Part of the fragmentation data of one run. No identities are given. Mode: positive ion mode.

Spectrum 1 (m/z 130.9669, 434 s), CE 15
mz: 105.1563 int: 69
mz: 112.3600 int: 57
mz: 119.8669 int: 100
mz: 122.0951 int: 82
mz: 127.9615 int: 61

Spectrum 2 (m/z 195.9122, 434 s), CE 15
mz: 120.9413 int: 42
mz: 120.9542 int: 100
mz: 127.9035 int: 23
mz: 136.9715 int: 92
mz: 137.9713 int: 26
mz: 138.9505 int: 26
mz: 138.9632 int: 29
mz: 154.9870 int: 29
mz: 156.9719 int: 23
mz: 188.8427 int: 52

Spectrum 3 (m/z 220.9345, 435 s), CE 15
mz: 111.8880 int: 33
mz: 120.9503 int: 33
mz: 124.9199 int: 42
mz: 129.0626 int: 40
mz: 132.9027 int: 100
mz: 133.9115 int: 58
mz: 138.9643 int: 26
mz: 150.9147 int: 26
mz: 151.9200 int: 39
mz: 157.0554 int: 35
mz: 168.1046 int: 58
mz: 182.8024 int: 60
mz: 193.0989 int: 30
mz: 202.0787 int: 40

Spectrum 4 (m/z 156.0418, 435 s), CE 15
mz: 112.1125 int: 100
mz: 117.9578 int: 48
mz: 137.0429 int: 60
mz: 141.2095 int: 100

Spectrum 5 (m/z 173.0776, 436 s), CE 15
mz: 102.0432 int: 27
mz: 113.9642 int: 54
mz: 131.0609 int: 48
mz: 131.0864 int: 60
mz: 134.9416 int: 27
mz: 135.9284 int: 27
mz: 143.9711 int: 100
mz: 158.0425 int: 75
mz: 158.0732 int: 27
mz: 158.9496 int: 29

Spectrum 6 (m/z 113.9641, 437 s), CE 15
mz: 99.9949 int: 100
mz: 111.3291 int: 96

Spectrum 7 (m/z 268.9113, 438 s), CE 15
mz: 128.8952 int: 41
mz: 136.9263 int: 64
mz: 140.9137 int: 43
mz: 157.8971 int: 75
mz: 160.0930 int: 43
mz: 160.9164 int: 61
mz: 164.9267 int: 44
mz: 172.0045 int: 52
mz: 176.9880 int: 98
mz: 180.9182 int: 67
mz: 201.1145 int: 43
mz: 202.7839 int: 46
mz: 210.8803 int: 100
mz: 211.8780 int: 82

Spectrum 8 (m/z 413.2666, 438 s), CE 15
mz: 134.8933 int: 43
mz: 198.9031 int: 49
mz: 215.1301 int: 44
mz: 234.8425 int: 40
mz: 249.8324 int: 46
mz: 257.8218 int: 64
mz: 264.0244 int: 43
mz: 279.8189 int: 41
mz: 293.8249 int: 100
mz: 294.8724 int: 49
mz: 304.7932 int: 49
mz: 323.7996 int: 47
mz: 327.7988 int: 40
mz: 377.8444 int: 64

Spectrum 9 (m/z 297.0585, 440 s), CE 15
mz: 140.9156 int: 61
mz: 158.9319 int: 77
mz: 165.0009 int: 59
mz: 193.8892 int: 95
mz: 199.9338 int: 68
mz: 201.8726 int: 89
mz: 204.8356 int: 86
mz: 209.8752 int: 66
mz: 214.9226 int: 80
mz: 216.8353 int: 70
mz: 233.8555 int: 59
mz: 235.8545 int: 100
mz: 240.8859 int: 61
mz: 257.9201 int: 91

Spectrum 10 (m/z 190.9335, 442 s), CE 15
mz: 104.9591 int: 29
mz: 107.0489 int: 86
mz: 132.8994 int: 19
mz: 132.9039 int: 50
mz: 134.8971 int: 48
mz: 135.0446 int: 100
mz: 136.9329 int: 16
mz: 149.9069 int: 13
mz: 150.9144 int: 16
mz: 151.9200 int: 17
mz: 152.9017 int: 13

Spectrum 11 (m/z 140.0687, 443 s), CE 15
mz: 113.9897 int: 100

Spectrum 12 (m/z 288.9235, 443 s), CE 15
mz: 127.8650 int: 32
mz: 145.8989 int: 45
mz: 156.8881 int: 32
mz: 156.8914 int: 50
mz: 183.9545 int: 78
mz: 189.8689 int: 34
mz: 189.9824 int: 62
mz: 197.0088 int: 55
mz: 201.8884 int: 40
mz: 209.1663 int: 43
mz: 209.8754 int: 100
mz: 212.8685 int: 56
mz: 233.8297 int: 36
mz: 252.8917 int: 36

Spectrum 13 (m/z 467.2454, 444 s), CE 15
mz: 161.0571 int: 57
mz: 210.1435 int: 52
mz: 234.0343 int: 100
mz: 249.8372 int: 54
mz: 268.8762 int: 71
mz: 295.8127 int: 54
mz: 311.8247 int: 59
mz: 323.7553 int: 65
mz: 325.7902 int: 65
mz: 367.9610 int: 72
mz: 371.0658 int: 57
mz: 403.8012 int: 61
mz: 415.7682 int: 67
mz: 435.2643 int: 85

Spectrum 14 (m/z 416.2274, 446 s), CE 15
mz: 102.0906 int: 17
mz: 115.0379 int: 21
mz: 144.0634 int: 15
mz: 152.1306 int: 12
mz: 159.0636 int: 20
mz: 216.1243 int: 100
mz: 238.8746 int: 13
mz: 250.1083 int: 15
mz: 255.0886 int: 13
mz: 285.8317 int: 17
mz: 339.8326 int: 13
mz: 339.8437 int: 15
mz: 357.7978 int: 12
mz: 397.1509 int: 13

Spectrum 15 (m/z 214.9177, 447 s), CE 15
mz: 118.9188 int: 31
mz: 120.0788 int: 100
mz: 128.0464 int: 42
mz: 128.0589 int: 49
mz: 128.1330 int: 53
mz: 130.9283 int: 56
mz: 134.0942 int: 38
mz: 140.9192 int: 31
mz: 141.0137 int: 42
mz: 144.8706 int: 73
mz: 150.0375 int: 91
mz: 160.9341 int: 64
mz: 172.1021 int: 40
mz: 173.7864 int: 31

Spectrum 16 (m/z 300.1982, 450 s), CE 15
mz: 129.8829 int: 51
mz: 142.9264 int: 49
mz: 145.0494 int: 75
mz: 146.9615 int: 77
mz: 155.8785 int: 77
mz: 159.0654 int: 66
mz: 162.8783 int: 77
mz: 210.8744 int: 57
mz: 216.1225 int: 68
mz: 216.8897 int: 79
mz: 217.1917 int: 53
mz: 238.2357 int: 58
mz: 267.0555 int: 100
mz: 281.0594 int: 57

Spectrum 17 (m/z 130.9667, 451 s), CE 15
mz: 129.5172 int: 100

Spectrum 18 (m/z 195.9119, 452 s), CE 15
mz: 113.9641 int: 65
mz: 118.9599 int: 30
mz: 120.9541 int: 19
mz: 123.9703 int: 25
mz: 124.8975 int: 23
mz: 136.9722 int: 100
mz: 138.9535 int: 63
mz: 138.9611 int: 11
mz: 138.9655 int: 36
mz: 139.0522 int: 20
mz: 139.9544 int: 27
mz: 168.0733 int: 27

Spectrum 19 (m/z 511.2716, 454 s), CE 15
mz: 106.9523 int: 1
mz: 196.9350 int: 4
mz: 218.8762 int: 2
mz: 220.9375 int: 1
mz: 295.8320 int: 2
mz: 296.1013 int: 2
mz: 314.0259 int: 2
mz: 354.4224 int: 2
mz: 389.2632 int: 2
mz: 437.7407 int: 2
mz: 450.7803 int: 2
mz: 454.7568 int: 2
mz: 499.3336 int: 2
mz: 511.2725 int: 100

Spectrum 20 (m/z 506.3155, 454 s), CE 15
mz: 256.9801 int: 40
mz: 285.9944 int: 40
mz: 291.8002 int: 40
mz: 306.8627 int: 100
mz: 327.7670 int: 52
mz: 334.8302 int: 45
mz: 337.2748 int: 85
mz: 342.9020 int: 40
mz: 344.9084 int: 38
mz: 356.7928 int: 48
mz: 374.8487 int: 40
mz: 429.8062 int: 43
mz: 447.8729 int: 42
mz: 489.2775 int: 55

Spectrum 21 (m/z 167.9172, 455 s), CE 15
mz: 114.0664 int: 100
mz: 131.9088 int: 93
mz: 154.0623 int: 52

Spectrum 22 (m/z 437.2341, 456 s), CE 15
mz: 124.1136 int: 12
mz: 172.9920 int: 16
mz: 185.9658 int: 16
mz: 234.8439 int: 19
mz: 266.2698 int: 14
mz: 271.7819 int: 18
mz: 278.7659 int: 14
mz: 282.8406 int: 16
mz: 306.8096 int: 11
mz: 306.8586 int: 23
mz: 358.7844 int: 13
mz: 374.8532 int: 17
mz: 377.7752 int: 19
mz: 437.2379 int: 100

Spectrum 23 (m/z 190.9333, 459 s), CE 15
mz: 104.9611 int: 27
mz: 105.9629 int: 17
mz: 107.0495 int: 100
mz: 131.9215 int: 22
mz: 132.9054 int: 77
mz: 135.0369 int: 10
mz: 135.0434 int: 78
mz: 150.9196 int: 18
mz: 151.0835 int: 21
mz: 168.9272 int: 12

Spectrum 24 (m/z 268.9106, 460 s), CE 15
mz: 112.9004 int: 39
mz: 120.9515 int: 41
mz: 132.9044 int: 100
mz: 141.9576 int: 64
mz: 143.1066 int: 42
mz: 150.9141 int: 54
mz: 151.8993 int: 50
mz: 171.8599 int: 47
mz: 172.9364 int: 58
mz: 196.9412 int: 51
mz: 210.0964 int: 41
mz: 218.0913 int: 41
mz: 220.8820 int: 66
mz: 254.1224 int: 46

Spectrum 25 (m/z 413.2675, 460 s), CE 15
mz: 116.9337 int: 38
mz: 157.0622 int: 32
mz: 195.8900 int: 30
mz: 213.8613 int: 30
mz: 249.7894 int: 43
mz: 249.8369 int: 90
mz: 251.8644 int: 33
mz: 288.7793 int: 37
mz: 316.8375 int: 54
mz: 321.8376 int: 31
mz: 336.8215 int: 37
mz: 361.8171 int: 31
mz: 373.8150 int: 42
mz: 413.2718 int: 100

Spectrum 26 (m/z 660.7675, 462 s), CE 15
mz: 129.1030 int: 100
mz: 210.9842 int: 52
mz: 213.0215 int: 43
mz: 294.9615 int: 45
mz: 336.3375 int: 52
mz: 349.1827 int: 51
mz: 526.2648 int: 55
mz: 569.8011 int: 62
mz: 579.7023 int: 47
mz: 599.0012 int: 46
mz: 609.3301 int: 60
mz: 627.3583 int: 47
mz: 639.3256 int: 63
mz: 655.9429 int: 58

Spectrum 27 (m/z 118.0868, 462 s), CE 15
mz: 118.0889 int: 100

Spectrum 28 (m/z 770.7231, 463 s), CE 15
mz: 129.1013 int: 47
mz: 132.0565 int: 39
mz: 183.1512 int: 29
mz: 273.1119 int: 55
mz: 384.8913 int: 43
mz: 516.2100 int: 28
mz: 690.2372 int: 35
mz: 696.5465 int: 60
mz: 713.0247 int: 49
mz: 741.8356 int: 38
mz: 749.9850 int: 37
mz: 756.9178 int: 61
mz: 759.0810 int: 29
mz: 770.7138 int: 100

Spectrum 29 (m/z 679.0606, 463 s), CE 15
mz: 119.0845 int: 100
mz: 238.9969 int: 69
mz: 335.0998 int: 61
mz: 465.4546 int: 85
mz: 467.7538 int: 72
mz: 480.2201 int: 61
mz: 496.2308 int: 76
mz: 579.8162 int: 67
mz: 607.3088 int: 72
mz: 612.2309 int: 65
mz: 635.3298 int: 89
mz: 635.5153 int: 91
mz: 641.8360 int: 76
mz: 663.3359 int: 91

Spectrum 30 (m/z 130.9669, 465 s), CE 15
mz: 103.1910 int: 82
mz: 108.8544 int: 94
mz: 123.8775 int: 100
mz: 127.1247 int: 73

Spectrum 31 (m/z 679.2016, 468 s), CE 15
mz: 256.8456 int: 51
mz: 272.9121 int: 49
mz: 279.0234 int: 69
mz: 468.4250 int: 46
mz: 477.9113 int: 68
mz: 481.7514 int: 56
mz: 502.7423 int: 56
mz: 504.2538 int: 100
mz: 508.0226 int: 58
mz: 532.6715 int: 51
mz: 561.5259 int: 51
mz: 595.6993 int: 54
mz: 673.1268 int: 76
mz: 677.2807 int: 63

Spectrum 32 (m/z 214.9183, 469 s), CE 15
mz: 115.0540 int: 33
mz: 118.9234 int: 31
mz: 130.0695 int: 30
mz: 130.9238 int: 67
mz: 134.9073 int: 45
mz: 135.9038 int: 37
mz: 139.8914 int: 33
mz: 140.9173 int: 100
mz: 144.9903 int: 31
mz: 156.8929 int: 37
mz: 159.0607 int: 30
mz: 159.0919 int: 73
mz: 174.1076 int: 43
mz: 176.9331 int: 31

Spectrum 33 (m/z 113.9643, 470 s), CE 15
mz: 105.3536 int: 68
mz: 110.3053 int: 64
mz: 110.6949 int: 100
mz: 112.4502 int: 78

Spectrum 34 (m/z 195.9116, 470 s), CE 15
mz: 105.0205 int: 30
mz: 120.9565 int: 51
mz: 123.0364 int: 46
mz: 135.9858 int: 77
mz: 136.9685 int: 45
mz: 136.9740 int: 100
mz: 137.9732 int: 41
mz: 138.9653 int: 32
mz: 151.9187 int: 38
mz: 154.0772 int: 35
mz: 154.9799 int: 40
mz: 154.9840 int: 61
mz: 162.0339 int: 39
mz: 185.0929 int: 44

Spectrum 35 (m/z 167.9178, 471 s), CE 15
mz: 110.9605 int: 28
mz: 112.9552 int: 100
mz: 112.9621 int: 55
mz: 120.9762 int: 61
mz: 126.1001 int: 29
mz: 127.0542 int: 45
mz: 140.0811 int: 43

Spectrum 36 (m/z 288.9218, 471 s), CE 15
mz: 105.0658 int: 48
mz: 151.9248 int: 42
mz: 171.8614 int: 55
mz: 180.8684 int: 59
mz: 189.8707 int: 52
mz: 211.8712 int: 100
mz: 211.8971 int: 42
mz: 212.8717 int: 60
mz: 214.8754 int: 49
mz: 229.8789 int: 81
mz: 232.1706 int: 41
mz: 232.9038 int: 42
mz: 251.9009 int: 49
mz: 272.1365 int: 78

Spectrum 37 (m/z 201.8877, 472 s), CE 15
mz: 117.9340 int: 44
mz: 117.9735 int: 42
mz: 128.0607 int: 47
mz: 130.0649 int: 100
mz: 150.9111 int: 42
mz: 162.8780 int: 58

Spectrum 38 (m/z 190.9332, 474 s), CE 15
mz: 107.0495 int: 100
mz: 115.0540 int: 68
mz: 125.9547 int: 30
mz: 128.0611 int: 74
mz: 133.0772 int: 58
mz: 133.9040 int: 49
mz: 135.0505 int: 53
mz: 135.9271 int: 38
mz: 136.0519 int: 30
mz: 150.9129 int: 34
mz: 168.9266 int: 68

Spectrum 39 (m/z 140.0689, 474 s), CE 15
mz: 100.9566 int: 60
mz: 122.0590 int: 100
mz: 140.0650 int: 72

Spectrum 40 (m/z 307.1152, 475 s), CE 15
mz: 147.9977 int: 5
mz: 171.8580 int: 5
mz: 191.0040 int: 5
mz: 209.8740 int: 100
mz: 210.8712 int: 22
mz: 210.8762 int: 13
mz: 227.8826 int: 28
mz: 233.8554 int: 4
mz: 250.8999 int: 26
mz: 257.0756 int: 5
mz: 275.8553 int: 4

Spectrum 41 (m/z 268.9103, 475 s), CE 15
mz: 121.0787 int: 98
mz: 133.9136 int: 64
mz: 143.0741 int: 74
mz: 152.8772 int: 86
mz: 155.8956 int: 67
mz: 166.9313 int: 67
mz: 170.8670 int: 62
mz: 180.9202 int: 100
mz: 198.9344 int: 86
mz: 208.8792 int: 74
mz: 210.8929 int: 67
mz: 220.8795 int: 68
mz: 228.8967 int: 62
mz: 251.8802 int: 71

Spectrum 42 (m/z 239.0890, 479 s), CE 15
mz: 137.1068 int: 60
mz: 145.9634 int: 79
mz: 149.9037 int: 67
mz: 150.9862 int: 77
mz: 156.8876 int: 93
mz: 170.0729 int: 56
mz: 180.9554 int: 67
mz: 198.0138 int: 72
mz: 199.0880 int: 65
mz: 206.0680 int: 65
mz: 208.0824 int: 95
mz: 214.0794 int: 51
mz: 217.8396 int: 79
mz: 234.2767 int: 100

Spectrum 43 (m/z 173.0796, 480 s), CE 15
mz: 106.9625 int: 16
mz: 112.9584 int: 100
mz: 117.0717 int: 39
mz: 135.1613 int: 17
mz: 136.9739 int: 25
mz: 139.0329 int: 35
mz: 157.0784 int: 30
mz: 158.9505 int: 19

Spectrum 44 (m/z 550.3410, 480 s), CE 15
mz: 101.0597 int: 61
mz: 133.0904 int: 41
mz: 194.1024 int: 35
mz: 298.9308 int: 46
mz: 350.3987 int: 34
mz: 371.1366 int: 38
mz: 426.7346 int: 100
mz: 452.7548 int: 42
mz: 488.2240 int: 67
mz: 503.4542 int: 40
mz: 509.2466 int: 44
mz: 513.0323 int: 34
mz: 514.1919 int: 39
mz: 533.3142 int: 60

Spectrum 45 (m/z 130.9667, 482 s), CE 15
mz: 116.7862 int: 79
mz: 125.4428 int: 100

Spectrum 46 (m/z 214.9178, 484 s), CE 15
mz: 104.0513 int: 32
mz: 106.0456 int: 100
mz: 116.9771 int: 38
mz: 128.9292 int: 32
mz: 136.9331 int: 89
mz: 141.9227 int: 36
mz: 147.9979 int: 72
mz: 174.0184 int: 40
mz: 175.0138 int: 68
mz: 184.1145 int: 30
mz: 193.0714 int: 49

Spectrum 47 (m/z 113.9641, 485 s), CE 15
mz: 103.9941 int: 97
mz: 104.3398 int: 100

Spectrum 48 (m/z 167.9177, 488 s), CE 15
mz: 112.9539 int: 52
mz: 123.9877 int: 36
mz: 130.9679 int: 100
mz: 134.9910 int: 38
mz: 151.0713 int: 57

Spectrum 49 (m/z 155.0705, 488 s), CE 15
mz: 113.9647 int: 52
mz: 124.0186 int: 100
mz: 128.0646 int: 36
mz: 131.0864 int: 57
mz: 138.9531 int: 38
mz: 141.0711 int: 60
mz: 151.0511 int: 73

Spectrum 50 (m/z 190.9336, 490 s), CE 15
mz: 104.9557 int: 22
mz: 107.0474 int: 57
mz: 107.0515 int: 40
mz: 112.9547 int: 99
mz: 132.9020 int: 45
mz: 132.9064 int: 21
mz: 133.0153 int: 46
mz: 135.0449 int: 100
mz: 135.8933 int: 30
mz: 150.9115 int: 40
mz: 152.9021 int: 32
mz: 189.0597 int: 33

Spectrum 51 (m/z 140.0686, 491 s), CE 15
mz: 100.9574 int: 100

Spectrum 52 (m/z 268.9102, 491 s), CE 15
mz: 112.9000 int: 87
mz: 114.9180 int: 46
mz: 127.8981 int: 100
mz: 155.8580 int: 65
mz: 174.1279 int: 56
mz: 180.9498 int: 60
mz: 182.9199 int: 77
mz: 182.9346 int: 50
mz: 196.9153 int: 62
mz: 208.9056 int: 67
mz: 214.9269 int: 44
mz: 250.9150 int: 46
mz: 252.1403 int: 73
mz: 252.9436 int: 54

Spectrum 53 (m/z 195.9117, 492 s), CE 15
mz: 106.9598 int: 73
mz: 108.9578 int: 39
mz: 117.9796 int: 32
mz: 122.9509 int: 100
mz: 124.9614 int: 53
mz: 136.9714 int: 83
mz: 136.9763 int: 81
mz: 138.9623 int: 66
mz: 138.9685 int: 33
mz: 154.0690 int: 36
mz: 155.0527 int: 49
mz: 155.0622 int: 46
mz: 156.9713 int: 32
mz: 158.9686 int: 37

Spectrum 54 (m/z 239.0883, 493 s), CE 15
mz: 100.8939 int: 47
mz: 113.9372 int: 32
mz: 113.9660 int: 57
mz: 120.9755 int: 31
mz: 129.0722 int: 33
mz: 132.9037 int: 44
mz: 150.9067 int: 38
mz: 151.9256 int: 33
mz: 158.8989 int: 32
mz: 158.9652 int: 100
mz: 162.9506 int: 32
mz: 169.8902 int: 47
mz: 219.8927 int: 53
mz: 222.8135 int: 46

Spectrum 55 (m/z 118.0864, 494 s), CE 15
mz: 118.0890 int: 100

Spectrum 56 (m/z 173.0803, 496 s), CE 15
mz: 107.9514 int: 69
mz: 119.0314 int: 66
mz: 120.9544 int: 49
mz: 128.9817 int: 49
mz: 131.9360 int: 76
mz: 136.9718 int: 100
mz: 136.9761 int: 60
mz: 137.0444 int: 66
mz: 157.0456 int: 55

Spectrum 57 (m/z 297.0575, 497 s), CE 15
mz: 112.8748 int: 47
mz: 130.0880 int: 51
mz: 140.9222 int: 34
mz: 148.9396 int: 51
mz: 155.9302 int: 46
mz: 158.9324 int: 42
mz: 161.8697 int: 39
mz: 171.8586 int: 100
mz: 172.8634 int: 46
mz: 209.8783 int: 52
mz: 231.8656 int: 52
mz: 235.0422 int: 35
mz: 238.8944 int: 42
mz: 281.7451 int: 51

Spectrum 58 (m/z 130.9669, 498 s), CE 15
mz: 100.3338 int: 86
mz: 101.9585 int: 66
mz: 104.0137 int: 83
mz: 106.0515 int: 100
mz: 117.4774 int: 79
mz: 120.4944 int: 72

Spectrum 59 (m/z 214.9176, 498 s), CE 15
mz: 117.0587 int: 46
mz: 118.8988 int: 43
mz: 130.9238 int: 48
mz: 131.9322 int: 40
mz: 134.9752 int: 57
mz: 136.9236 int: 49
mz: 136.9319 int: 43
mz: 140.9170 int: 80
mz: 152.1501 int: 43
mz: 174.9580 int: 40
mz: 200.0616 int: 49
mz: 202.0779 int: 100

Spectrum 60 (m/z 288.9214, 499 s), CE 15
mz: 120.9811 int: 100
mz: 128.8978 int: 62
mz: 130.9267 int: 90
mz: 149.9394 int: 48
mz: 162.9197 int: 52
mz: 172.8608 int: 49
mz: 173.8635 int: 83
mz: 174.9190 int: 59
mz: 202.9955 int: 53
mz: 220.8823 int: 50
mz: 229.9283 int: 67
mz: 250.0693 int: 55
mz: 251.0214 int: 81
mz: 254.9269 int: 53

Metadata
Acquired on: Waters SYNAPT G2-S
